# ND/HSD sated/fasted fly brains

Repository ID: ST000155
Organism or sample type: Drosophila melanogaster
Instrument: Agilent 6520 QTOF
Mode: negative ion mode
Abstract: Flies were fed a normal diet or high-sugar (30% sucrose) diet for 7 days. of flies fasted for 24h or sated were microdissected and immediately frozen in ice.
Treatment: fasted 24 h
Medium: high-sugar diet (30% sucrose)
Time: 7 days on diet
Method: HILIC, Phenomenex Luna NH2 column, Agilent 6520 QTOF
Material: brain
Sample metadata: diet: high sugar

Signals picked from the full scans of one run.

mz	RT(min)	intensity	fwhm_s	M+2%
194.938	34.41	1.4e3	110	-
1042.043	34.42	1.1e3	7	-
1031.976	34.42	8.0e2	5	-
807.993	34.42	6.4e2	26	-
257.924	34.44	9.6e2	55	-
500.837	34.46	8.1e2	41	-
261.060	34.46	6.9e2	14	-
247.048	34.47	1.0e3	35	-
364.890	34.49	7.4e2	77	-
370.868	34.52	9.5e2	20	-
270.882	34.54	1.3e3	23	-
209.071	34.54	7.6e2	6	-
171.138	34.56	1.1e3	33	-
259.919	34.57	6.7e2	22	-
274.883	34.59	8.5e2	23	-
134.973	34.59	7.1e2	162	-
270.879	34.61	1.4e3	7	-
235.181	34.62	8.2e2	136	-
314.902	34.64	6.4e2	17	-
177.040	34.66	9.3e2	29	-
205.157	34.67	6.9e2	20	-
199.170	34.69	7.6e2	77	-
196.903	34.69	6.6e2	8	-
293.888	34.69	6.6e2	7	-
233.922	34.71	1.4e3	8	-
274.878	34.71	8.1e2	12	-
114.924	34.71	7.2e2	11	-
270.883	34.72	1.4e3	10	-
358.878	34.79	7.8e2	21	-
212.913	34.79	6.8e2	18	-
177.040	34.81	8.8e2	21	-
440.872	34.84	9.3e2	55	-
294.884	34.84	6.6e2	9	-
174.956	34.86	2.0e3	47	-
285.099	34.86	1.5e3	57	-
155.949	34.87	1.6e3	9	-
293.891	34.87	7.2e2	21	-
233.924	34.89	1.8e3	94	-
370.865	34.89	7.6e2	9	-
247.050	34.91	1.0e3	13	-
